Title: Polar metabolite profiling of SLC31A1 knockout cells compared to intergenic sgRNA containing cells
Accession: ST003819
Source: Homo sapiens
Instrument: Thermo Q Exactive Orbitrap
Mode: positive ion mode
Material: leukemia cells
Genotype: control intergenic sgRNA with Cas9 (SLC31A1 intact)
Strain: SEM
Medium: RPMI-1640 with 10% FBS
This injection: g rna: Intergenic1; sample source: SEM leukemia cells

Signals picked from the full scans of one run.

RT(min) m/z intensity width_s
6.95 257.065 3.6e5 11
6.95 157.050 3.3e5 18
6.95 288.071 3.3e5 22
6.95 252.086 3.2e5 30
6.95 187.060 3.1e5 43
6.95 228.050 3.0e5 20
6.95 310.113 2.9e5 38
6.95 348.092 2.8e5 15
6.95 340.102 2.8e5 31
6.95 345.080 2.7e5 32
6.95 99.055 2.7e5 56
6.95 142.086 2.7e5 20
6.95 233.085 2.6e5 22
6.95 345.129 2.5e5 51
6.95 289.092 2.5e5 12
6.95 333.081 2.5e5 8
6.95 318.081 2.5e5 7
6.95 319.065 2.4e5 10
6.95 120.044 2.4e5 8
6.95 210.040 2.4e5 15
6.95 329.097 2.3e5 18
6.95 422.128 2.2e5 22
6.97 216.087 2.0e6 24
6.97 172.060 1.6e6 44
6.97 225.087 1.0e6 13
6.97 158.081 8.8e5 20
6.97 284.076 8.2e5 25
6.97 223.071 7.7e5 16
6.97 182.045 6.0e5 11
6.97 110.060 5.1e5 15
6.97 344.097 5.0e5 21
6.97 165.066 4.8e5 31
6.97 312.092 4.1e5 16
6.97 212.067 3.8e5 7
6.97 162.095 3.4e5 22
6.97 287.087 3.4e5 24
6.97 164.055 3.3e5 14
6.97 327.069 3.3e5 11
6.97 182.081 3.1e5 21
6.97 285.119 3.0e5 6
6.97 372.092 2.9e5 8
6.97 342.081 2.8e5 22
6.97 127.039 2.7e5 33
6.97 238.092 2.3e5 35
6.97 287.075 2.2e5 26
6.98 111.055 1.7e6 10
6.98 248.113 1.6e6 23
6.98 305.086 1.5e6 10
6.98 146.081 1.3e6 18
6.98 266.077 8.8e5 9
6.98 156.029 8.5e5 26
6.98 140.048 8.1e5 7
6.98 354.102 7.4e5 15
6.98 158.058 6.9e5 9
6.98 376.123 6.4e5 29
6.98 424.145 6.0e5 10
6.98 130.086 5.7e5 14
6.98 236.093 4.5e5 5
6.98 180.077 4.5e5 13
6.98 258.060 3.8e5 10
6.98 290.123 3.6e5 55
6.98 172.108 3.5e5 18
6.98 236.076 3.2e5 23
6.98 262.007 2.6e5 6
6.98 152.034 2.2e5 59
7.00 241.082 1.7e6 13
7.00 200.092 1.4e6 11
7.00 299.087 6.4e5 14
7.00 260.009 6.0e5 8
7.00 192.106 5.2e5 40
7.00 186.124 4.7e5 11
7.00 179.042 4.6e5 8
7.00 327.008 3.1e5 87
7.00 282.060 2.9e5 23
7.00 415.134 2.9e5 31
7.00 359.058 2.3e5 13
7.00 129.102 2.1e5 6
7.02 118.050 3.7e5 23
7.02 146.045 3.4e5 18
7.02 255.050 2.5e5 14
7.02 330.081 2.5e5 23
7.04 292.114 2.1e6 14
7.04 285.108 1.3e6 23
7.04 124.039 8.4e5 43
7.04 208.024 4.9e5 10
7.04 260.124 4.8e5 25
7.04 212.085 4.2e5 31
7.04 233.915 2.6e5 15
7.04 235.913 2.3e5 12
7.04 207.124 2.3e5 36
7.04 218.113 2.2e5 9
7.04 788.613 2.1e5 33
7.06 195.038 1.1e6 10
7.06 160.060 6.3e5 25
7.06 197.092 5.9e5 21
7.06 190.082 5.3e5 13
7.06 139.087 5.0e5 16
7.06 197.056 4.2e5 24
7.06 276.119 3.3e5 12
7.06 203.066 2.8e5 13
7.06 304.150 2.7e5 23
7.06 261.144 2.4e5 8
7.06 368.118 2.4e5 25
7.06 103.955 2.3e5 40
7.08 232.081 2.2e6 29
7.08 168.029 2.1e6 13
7.08 219.050 5.2e5 12
7.08 206.066 4.0e5 24
7.08 322.124 3.7e5 8
7.08 223.117 2.2e5 33
7.10 262.092 1.6e6 28
7.10 195.076 1.1e6 25
7.10 171.040 1.0e6 10
7.10 277.103 5.7e5 16
7.10 122.024 5.7e5 13
7.10 251.102 4.9e5 20
7.10 212.106 4.1e5 23
7.10 178.050 3.2e5 18
7.10 244.100 2.5e5 22
7.10 147.076 2.3e5 15
7.10 365.206 2.1e5 9
7.12 290.134 5.4e5 12
7.12 214.032 4.3e5 9
7.12 384.091 2.5e5 22
7.14 192.050 1.9e6 9
7.14 174.040 6.2e5 9
7.14 296.148 5.0e5 9
7.14 272.124 4.7e5 16
7.14 214.144 3.3e5 33
7.16 123.097 8.5e5 9
7.16 296.076 5.2e5 26
7.16 262.111 4.9e5 30
7.16 306.099 4.6e5 8
7.16 76.088 3.6e5 8
7.16 165.127 3.3e5 6
7.16 175.071 2.9e5 18
7.16 279.118 2.8e5 18
7.16 382.133 2.4e5 36
7.16 215.094 2.4e5 20
7.16 197.064 2.4e5 7
7.18 250.092 1.9e6 16
7.18 114.055 1.1e6 26
7.18 187.108 5.5e5 18
7.18 216.050 4.7e5 13
7.18 228.196 4.6e5 113
7.18 366.139 3.5e5 23
7.18 166.097 2.8e5 39
7.18 266.123 2.5e5 20
7.18 281.113 2.5e5 25
7.20 288.107 1.8e6 21
7.20 222.088 6.5e5 17
7.20 228.098 4.2e5 28
7.20 128.082 3.0e5 14
7.20 349.140 2.8e5 14
7.21 272.088 6.3e5 13
7.21 256.092 4.9e5 10
7.21 361.076 4.9e5 20
7.21 136.060 4.2e5 30
7.21 188.055 4.0e5 15
7.21 222.186 3.4e5 17
7.21 176.055 3.3e5 12
7.21 207.098 2.6e5 22
7.21 306.081 2.4e5 13
7.21 254.113 2.3e5 14
7.21 218.085 2.3e5 21
7.21 381.149 2.1e5 5
7.23 260.113 1.4e6 13
7.23 103.039 7.8e5 13
7.23 223.095 6.6e5 10
7.23 212.104 3.7e5 76
7.23 167.045 3.5e5 10
7.23 120.061 3.1e5 13
7.23 285.119 2.7e5 8
7.23 164.067 2.4e5 29
7.23 378.102 2.2e5 21
7.23 207.076 2.2e5 33
7.23 120.069 2.1e5 15
7.25 326.070 7.7e5 14
7.25 200.103 4.4e5 17
7.25 246.145 3.5e5 23
7.25 120.070 2.8e5 9
7.25 358.197 2.7e5 21
7.25 235.129 2.5e5 20
7.25 277.199 2.4e5 21
7.25 230.113 2.4e5 24
7.25 120.062 2.3e5 8
7.27 260.053 7.5e5 13
7.29 128.034 6.0e5 10
7.29 451.172 3.9e5 14
7.29 135.102 2.7e5 36
7.29 390.102 2.4e5 9
7.29 197.044 2.4e5 17
7.31 215.066 1.8e6 22
7.31 137.035 1.7e6 12
7.31 169.097 1.1e6 14
7.31 156.102 8.6e5 13
7.31 109.040 6.3e5 10
7.31 149.060 2.3e5 55
7.33 116.037 1.5e6 6
7.33 116.103 8.6e5 7
